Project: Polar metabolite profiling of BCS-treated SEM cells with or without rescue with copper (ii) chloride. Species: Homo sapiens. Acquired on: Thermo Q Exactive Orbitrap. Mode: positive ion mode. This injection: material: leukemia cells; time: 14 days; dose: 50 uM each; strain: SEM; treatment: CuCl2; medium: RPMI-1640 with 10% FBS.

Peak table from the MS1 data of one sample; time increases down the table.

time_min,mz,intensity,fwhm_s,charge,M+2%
4.82,158.117,1.2e5,31,-,-
4.82,89.115,1.1e5,35,-,-
4.82,102.091,8.4e4,13,-,-
4.82,79.021,7.5e4,33,-,-
4.82,95.060,6.9e4,16,-,-
4.84,414.984,2.1e5,9,-,-
4.84,271.095,8.9e4,28,-,-
4.86,187.180,8.0e5,17,-,-
4.86,397.980,1.4e5,15,-,-
4.86,202.090,1.1e5,25,-,-
4.86,351.998,8.1e4,15,-,-
4.86,170.081,7.9e4,22,-,-
4.86,173.165,7.2e4,17,-,-
4.89,184.006,6.1e5,106,-,-
4.89,172.169,1.1e5,84,-,-
4.89,102.055,9.4e4,22,-,-
4.89,174.992,8.7e4,20,-,-
4.89,177.112,6.7e4,29,-,-
4.91,198.087,1.5e5,60,-,-
4.91,277.201,1.1e5,13,-,-
4.91,192.086,1.0e5,26,-,-
4.91,337.012,9.7e4,33,-,-
4.91,125.096,8.5e4,48,-,-
4.91,172.141,7.9e4,9,-,-
4.91,279.180,6.8e4,13,-,-
4.94,103.500,4.3e5,29,-,-
4.94,148.060,3.4e5,58,-,-
4.94,395.992,1.8e5,98,-,-
4.94,243.097,1.1e5,39,-,-
4.94,208.169,9.6e4,22,-,-
4.94,403.003,8.9e4,20,-,-
4.94,168.007,7.7e4,7,-,-
4.94,145.985,7.6e4,32,-,-
4.96,222.122,1.3e5,19,-,-
4.96,169.019,1.3e5,41,-,-
4.96,353.015,1.1e5,17,-,-
4.96,144.065,1.1e5,20,-,-
4.96,459.974,1.0e5,20,-,-
4.96,287.221,6.4e4,15,-,-
4.99,98.984,9.7e4,22,-,-
